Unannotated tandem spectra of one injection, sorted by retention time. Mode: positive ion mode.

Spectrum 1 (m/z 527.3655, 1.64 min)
527.373:100
509.851:21
509.835:5
501.333:36
483.176:5
467.149:18
309.284:11
265.252:7
247.240:3
175.097:8
111.050:7
89.061:8

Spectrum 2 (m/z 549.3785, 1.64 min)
549.375:83
540.884:13
532.196:19
531.853:100
523.345:71
504.253:21
504.236:18
383.184:21
370.164:23
331.181:15
309.279:79
133.064:23
119.087:22
59.072:12

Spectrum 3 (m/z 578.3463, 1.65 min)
578.343:100
533.296:9
518.255:17
457.206:24
413.208:4
297.133:4
279.118:6
237.172:6
135.076:4
133.065:6
123.119:6
119.083:11

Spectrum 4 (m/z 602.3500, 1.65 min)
602.352:100
585.249:3
584.353:2
557.302:7
557.290:14
557.269:2
544.346:2
542.253:4
540.263:5
540.210:5
423.216:5
421.207:12
289.144:3
119.084:9

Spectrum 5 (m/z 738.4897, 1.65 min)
738.491:100
729.979:26
729.946:18
693.406:12
520.329:15
309.287:45
221.135:10
219.124:13
177.108:9
133.082:5
89.061:10

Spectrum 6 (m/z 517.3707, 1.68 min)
517.367:100
457.194:3
457.175:12
119.083:3

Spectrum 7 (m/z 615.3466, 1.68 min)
615.343:100
59.064:13
59.059:2

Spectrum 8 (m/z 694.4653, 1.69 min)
694.463:100
686.454:15
685.981:4
685.942:24
677.435:18
676.940:20
579.550:18
579.527:19
309.279:43
184.071:3
177.111:3
133.087:2
89.061:2

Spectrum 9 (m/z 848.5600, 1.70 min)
848.561:100
840.049:17
840.022:6
309.280:13

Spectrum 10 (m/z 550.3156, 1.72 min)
541.375:14
533.287:100
413.179:9
310.285:8
297.119:8
279.123:32
237.168:11
237.158:6
235.148:7
184.078:23
184.066:7
133.061:12
129.055:13
119.087:32

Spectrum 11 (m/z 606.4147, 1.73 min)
606.417:100
598.391:20
597.903:59
589.385:49
433.153:6
366.113:10
309.281:63
87.045:3
81.072:10

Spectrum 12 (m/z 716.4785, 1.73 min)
716.485:100
707.972:19
681.371:13
371.229:16
309.282:9
309.274:12
133.085:4

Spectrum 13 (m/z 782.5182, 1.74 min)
782.512:100
774.010:45
765.503:3
765.481:7
652.507:3
507.289:1
375.206:8
331.174:2
309.279:26
177.112:3
133.089:3

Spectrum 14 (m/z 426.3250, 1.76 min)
426.329:34
409.357:58
409.256:100
367.178:32
326.708:30
318.210:49
318.186:76
247.139:32
241.152:75
240.149:72
239.148:28
195.108:23
133.082:46
89.061:37

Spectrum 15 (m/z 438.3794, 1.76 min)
421.361:42
421.348:17
420.301:6
403.309:17
378.233:32
319.190:100
239.163:17
239.143:9

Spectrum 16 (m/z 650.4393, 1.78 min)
650.438:100
641.925:50
641.855:4
633.407:18
632.475:3
632.389:3
605.331:3
471.344:4
310.271:5
309.277:34
184.074:5
177.114:8
133.083:7
89.058:8

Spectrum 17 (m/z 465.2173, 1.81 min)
465.211:62
331.139:61
319.187:4
313.134:13
299.120:27
281.107:4
235.151:100
234.152:11
220.121:39
205.094:3
195.115:13
131.091:3
131.079:8
119.087:10

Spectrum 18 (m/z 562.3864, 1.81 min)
562.392:100
553.866:27
545.358:51
545.293:10
545.249:7
517.262:55
517.240:19
309.298:5
309.272:43
249.104:7
221.131:6
177.112:6
119.084:9
113.094:6

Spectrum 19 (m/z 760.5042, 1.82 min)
760.506:100
751.999:14
743.483:13
532.344:3
419.236:2
415.261:6
375.194:2
371.236:6
331.172:6
309.280:24
221.141:2
199.092:2
177.112:2
133.087:3

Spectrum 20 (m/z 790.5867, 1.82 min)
790.590:100
773.546:6
754.534:3
605.536:1
591.382:2
591.356:7
532.334:1
503.311:2
309.199:1
177.115:4
133.086:3
89.057:2

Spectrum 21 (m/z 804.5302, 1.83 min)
804.533:100
801.966:7
796.026:18
795.997:3
787.526:7
532.337:17
309.285:28
239.154:3

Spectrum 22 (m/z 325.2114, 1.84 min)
325.210:100
280.108:12

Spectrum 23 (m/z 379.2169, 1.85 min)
319.198:100
317.178:4
258.960:10

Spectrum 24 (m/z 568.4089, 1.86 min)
568.410:11
510.357:100
492.346:7
184.073:14
104.107:3

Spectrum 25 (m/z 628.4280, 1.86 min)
628.426:100
619.922:28
619.905:5
611.400:23
532.352:7
325.215:15
309.274:33
133.079:7
89.062:9

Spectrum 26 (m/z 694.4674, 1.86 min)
694.474:100
685.954:38
579.538:23
463.257:3
415.273:5
375.197:12
309.279:57
221.136:2
195.120:4
177.109:2
89.067:2

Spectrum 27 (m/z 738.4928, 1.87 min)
738.496:100
729.981:49
721.466:19
419.221:3
415.260:3
310.286:5
309.281:32
239.151:5
137.055:2
133.084:3
87.046:2

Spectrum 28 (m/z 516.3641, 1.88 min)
516.362:100
499.319:3
499.299:7
457.294:53
413.261:14
333.297:2
327.291:2
161.016:5
104.106:7

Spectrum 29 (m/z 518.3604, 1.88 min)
509.849:100
509.832:39
477.126:38
459.291:37
415.289:47
309.280:61
133.061:7
89.061:5

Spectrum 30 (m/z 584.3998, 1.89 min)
575.907:17
575.883:81
567.374:100
309.296:7
309.275:71
199.100:9
195.114:3
162.945:11
155.068:3
133.100:7
133.089:2
89.057:4

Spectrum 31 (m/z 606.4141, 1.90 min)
606.422:100
597.914:32
597.892:68
589.392:36
548.300:10
543.300:5
532.333:70
473.258:14
331.176:12
309.277:86
265.254:14
161.135:8
133.083:13
89.059:4

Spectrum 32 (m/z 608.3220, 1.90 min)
608.323:100
548.312:12
532.337:1
492.281:12
489.235:5
489.211:1
445.201:4
433.199:7
309.211:2
162.945:3
104.107:5

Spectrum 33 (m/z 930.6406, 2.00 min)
930.637:100
913.612:82
869.565:3
807.544:2
719.491:3
675.465:2
532.334:2
309.278:14
287.149:2

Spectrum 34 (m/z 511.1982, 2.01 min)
511.201:100
493.352:27
492.346:9
455.137:80
328.294:5
185.077:13
184.074:62
124.999:3
104.109:13

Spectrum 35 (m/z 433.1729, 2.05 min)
377.092:100
335.178:59
321.031:55
279.116:38
271.207:30
244.995:13
243.173:8
223.051:35
215.143:26
205.041:7
159.079:6
147.117:17
147.021:6
57.074:6

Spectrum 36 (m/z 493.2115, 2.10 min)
493.211:8
433.155:100
377.091:36
335.176:25
321.029:22
279.115:16
271.205:9
243.170:2
223.051:15
215.142:9
213.162:3
205.042:2
159.081:4
57.074:2

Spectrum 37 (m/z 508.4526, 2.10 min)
491.222:100
435.159:91
434.155:30
433.158:4
379.096:60
378.099:40
377.087:10
337.182:7
335.176:4
323.033:12
322.034:20
321.028:6
148.023:4
147.022:5

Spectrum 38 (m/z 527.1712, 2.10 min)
527.169:65
510.187:100
471.116:26
454.128:35
398.073:5
321.032:6
280.131:5
57.072:2

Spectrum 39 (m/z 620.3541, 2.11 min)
535.164:28
132.140:100
89.122:9
89.115:27
88.113:100

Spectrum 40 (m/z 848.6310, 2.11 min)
848.633:100
635.383:4
570.242:17
569.235:4
360.187:1
89.062:3

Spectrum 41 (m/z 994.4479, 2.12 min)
994.457:55
977.423:28
921.376:6
921.339:3
865.298:30
506.245:39
489.216:100
433.156:89
377.092:26
321.026:5

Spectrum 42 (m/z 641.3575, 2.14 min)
641.366:100
132.147:6
111.094:37

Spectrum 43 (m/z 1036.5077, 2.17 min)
1036.506:34
548.305:51
531.276:100
411.181:6
397.201:4
307.113:3
263.126:6
119.085:4

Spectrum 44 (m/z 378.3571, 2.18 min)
378.359:100
318.201:41
298.988:39
297.015:39
296.201:39
295.197:72
279.099:38
257.978:49
256.958:73
255.227:61
195.125:48
179.111:20
121.101:17
89.059:29

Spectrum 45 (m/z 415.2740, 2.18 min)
355.257:3
355.235:7
355.213:16
313.195:2
295.193:100
119.083:7

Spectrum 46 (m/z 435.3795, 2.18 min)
435.384:88
417.345:17
394.152:42
377.201:100
377.189:41
347.289:8
279.207:7
229.000:45
183.041:11
59.060:10

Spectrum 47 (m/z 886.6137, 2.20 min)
886.606:100
869.582:99
845.621:5
825.581:3
631.453:2
355.280:6
309.280:23

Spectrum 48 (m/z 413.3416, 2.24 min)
413.338:52
377.314:12
355.231:31
353.250:11
353.228:23
353.160:10
313.167:14
295.194:100
253.192:3
235.162:12
115.074:9

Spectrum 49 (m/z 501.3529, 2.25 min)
501.350:100
441.295:5

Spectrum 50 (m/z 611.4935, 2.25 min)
593.379:4
551.436:94
355.218:11
355.080:6
295.191:100

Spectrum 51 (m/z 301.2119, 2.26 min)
301.212:100
245.067:2
241.030:11
180.978:36

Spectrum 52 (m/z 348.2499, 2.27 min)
331.246:9
331.145:12
331.002:100
330.975:7
254.998:8
252.997:20
176.988:14
174.995:8
113.063:6
98.985:50
59.062:4

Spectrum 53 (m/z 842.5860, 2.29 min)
842.578:100
825.617:3
825.564:40
825.542:43
782.356:8
675.427:3
554.247:4
309.290:7
309.272:4
137.064:1

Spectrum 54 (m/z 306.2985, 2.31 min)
306.297:38
289.278:100
289.198:10
289.130:14
227.207:12
222.096:12
185.924:11
183.983:16
181.062:11
123.080:9
107.073:59
89.062:50
88.116:20
85.107:7

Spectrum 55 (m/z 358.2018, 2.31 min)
358.206:20
341.335:4
341.094:100
256.967:26
152.063:6
135.088:7

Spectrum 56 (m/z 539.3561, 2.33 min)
539.358:100
479.225:7
479.202:26
479.169:5

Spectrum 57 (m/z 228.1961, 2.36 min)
228.199:100
211.120:6
193.080:18
186.990:44
175.150:10
169.967:23
149.062:65
105.033:14
95.095:13
77.040:4
55.056:10

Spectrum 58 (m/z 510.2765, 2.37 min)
510.282:41
510.273:26
492.336:33
465.210:87
331.141:100
327.225:8
313.134:8
235.148:70
223.156:30
220.121:17
184.074:80
104.109:10

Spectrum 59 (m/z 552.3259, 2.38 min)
552.331:100
535.313:4
511.206:17
492.174:8
492.140:4
459.038:20
455.149:6
455.128:14
445.024:2
432.210:2
281.055:5
120.090:2
119.084:9
88.115:16

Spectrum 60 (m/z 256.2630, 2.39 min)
256.263:100
239.149:17
239.132:26
221.194:7
214.155:10
163.075:50
154.974:8
133.087:6
127.088:11
119.088:5
113.951:6
105.036:10
84.083:6
77.038:4

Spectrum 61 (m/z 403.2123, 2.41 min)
403.214:100
321.229:3
321.210:18

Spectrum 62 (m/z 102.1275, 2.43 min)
102.130:100
84.085:2
74.100:6
60.084:13
60.048:94
58.070:9

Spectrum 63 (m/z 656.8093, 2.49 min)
656.813:5
654.328:3
639.312:100
638.312:4
637.304:27
583.249:38
582.243:9
581.240:10
527.187:7
526.184:4
525.180:3
337.023:2

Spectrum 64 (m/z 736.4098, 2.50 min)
736.413:100
637.302:3
100.113:11
83.090:1

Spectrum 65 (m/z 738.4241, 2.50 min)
659.303:5
637.306:100
581.240:36
525.180:15
102.128:37
102.091:11
101.107:4
100.116:3
60.082:3
60.046:3

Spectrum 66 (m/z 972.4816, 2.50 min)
972.482:17
654.333:23
638.309:4
637.306:100
581.244:19
525.178:3

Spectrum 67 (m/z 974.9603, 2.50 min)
974.963:56
660.289:3
659.286:76
656.336:4
655.338:5
654.338:16
641.325:2
640.315:5
639.310:11
638.311:17
637.306:100
582.244:3
581.244:15
525.180:4

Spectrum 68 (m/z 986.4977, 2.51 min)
986.488:33
683.372:6
682.364:87
676.259:4
675.263:6
660.297:6
660.275:2
659.283:7
654.358:2
654.334:20
637.306:100
581.241:21
393.096:3

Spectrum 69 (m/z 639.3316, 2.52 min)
622.317:8
583.250:100
582.246:21
527.189:24
526.185:9
471.127:4
395.093:5
394.088:6
339.028:4
338.026:4
337.022:5

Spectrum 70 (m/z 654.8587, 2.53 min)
638.311:24
637.305:100
582.248:8
581.243:56
525.180:16
469.116:3
393.088:5
337.024:5

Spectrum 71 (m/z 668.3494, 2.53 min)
668.344:20
661.296:2
660.280:3
654.373:4
654.331:19
638.302:4
637.307:100
581.242:41
525.194:3
525.177:8

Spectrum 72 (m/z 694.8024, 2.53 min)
686.297:10
656.281:7
637.317:8
637.292:12
581.252:14
579.534:100
487.088:3
59.066:3

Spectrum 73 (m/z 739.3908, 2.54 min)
717.267:9
659.299:3
659.287:8
638.311:100
637.319:6
637.292:6
582.249:45
581.261:7
526.172:5
103.131:8
103.088:11
102.128:33
102.095:6
86.061:3

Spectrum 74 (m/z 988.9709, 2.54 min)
684.362:7
682.400:9
682.365:69
659.283:100
639.304:6
638.315:19
637.318:13

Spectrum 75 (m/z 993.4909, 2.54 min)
993.501:25
696.378:60
696.348:6
696.322:12
695.366:39
655.314:8
654.350:8
654.328:12
638.334:12
638.312:21
638.291:12
637.305:100
581.258:31
581.231:8

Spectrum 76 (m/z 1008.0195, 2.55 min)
1008.019:23
725.412:30
724.442:16
724.406:54
655.325:9
654.335:26
638.310:34
638.275:2
637.307:100
582.273:2
581.243:24

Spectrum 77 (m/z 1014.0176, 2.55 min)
1014.024:66
975.439:100
974.949:28
974.922:14
974.429:13
737.424:27
737.396:15
736.415:53
659.287:13
654.344:35
638.330:23
638.305:38
637.300:94
581.234:22

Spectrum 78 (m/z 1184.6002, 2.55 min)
1184.595:46
654.322:3
637.309:6
548.299:13
531.274:100
411.179:4
397.205:7
307.120:3

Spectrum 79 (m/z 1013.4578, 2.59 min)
1013.463:47
983.415:3
975.435:5
974.932:100
974.431:20
893.261:5
736.411:35
735.276:6
659.287:2
654.339:9
638.308:3
637.306:39
581.245:6
376.325:2

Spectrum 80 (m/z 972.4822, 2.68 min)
972.483:22
654.330:29
638.310:3
637.306:100
581.243:17
525.179:2

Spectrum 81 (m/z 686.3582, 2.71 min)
686.361:18
669.332:100
613.265:14
557.205:3
369.188:6

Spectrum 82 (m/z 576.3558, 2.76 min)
531.274:100
411.181:6
397.202:13
307.118:4
263.128:11
133.065:7
119.086:32

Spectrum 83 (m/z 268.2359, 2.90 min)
268.239:98
251.197:43
251.183:43
251.127:19
209.165:72
191.155:33
185.134:16
168.121:8
152.109:48
149.023:26
143.158:100
126.090:44
125.035:40
84.081:11

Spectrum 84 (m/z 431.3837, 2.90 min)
431.388:100
244.200:3
244.187:25
229.227:7
228.201:21
211.164:3
209.150:5
201.162:6
181.157:1
173.134:9
81.073:6
79.051:1

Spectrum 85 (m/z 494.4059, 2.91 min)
494.411:49
477.394:3
477.375:21
477.306:16
434.228:8
434.164:7
378.091:6
283.262:100
59.061:2

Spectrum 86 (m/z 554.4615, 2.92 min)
554.465:29
537.430:8
537.150:8
445.119:4
420.201:3
420.183:12
419.187:5
371.101:100
355.071:65
297.083:7
281.053:31
267.000:16
223.063:22
207.034:7

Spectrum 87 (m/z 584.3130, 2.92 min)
584.315:100
539.251:55
497.283:3
483.201:14
253.122:10
231.079:8
159.081:19
131.087:6
107.048:2

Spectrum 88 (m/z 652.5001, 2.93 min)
635.472:16
635.385:4
635.332:85
635.313:18
635.292:28
596.253:4
309.279:100

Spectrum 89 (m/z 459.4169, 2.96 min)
459.412:100
353.212:5
165.093:10
74.099:29

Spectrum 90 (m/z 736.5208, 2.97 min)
736.521:100
719.493:70
525.384:2
481.346:2
393.298:3
353.308:1
309.281:55
221.134:2
177.110:1
133.085:2

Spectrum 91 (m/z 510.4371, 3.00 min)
510.443:100
493.433:11
493.414:25
306.134:13
262.149:10
205.104:7
184.074:33
184.068:5
104.111:3
104.101:3
89.070:9

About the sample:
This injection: run type: pooled QC; method: positive ion mode
Project: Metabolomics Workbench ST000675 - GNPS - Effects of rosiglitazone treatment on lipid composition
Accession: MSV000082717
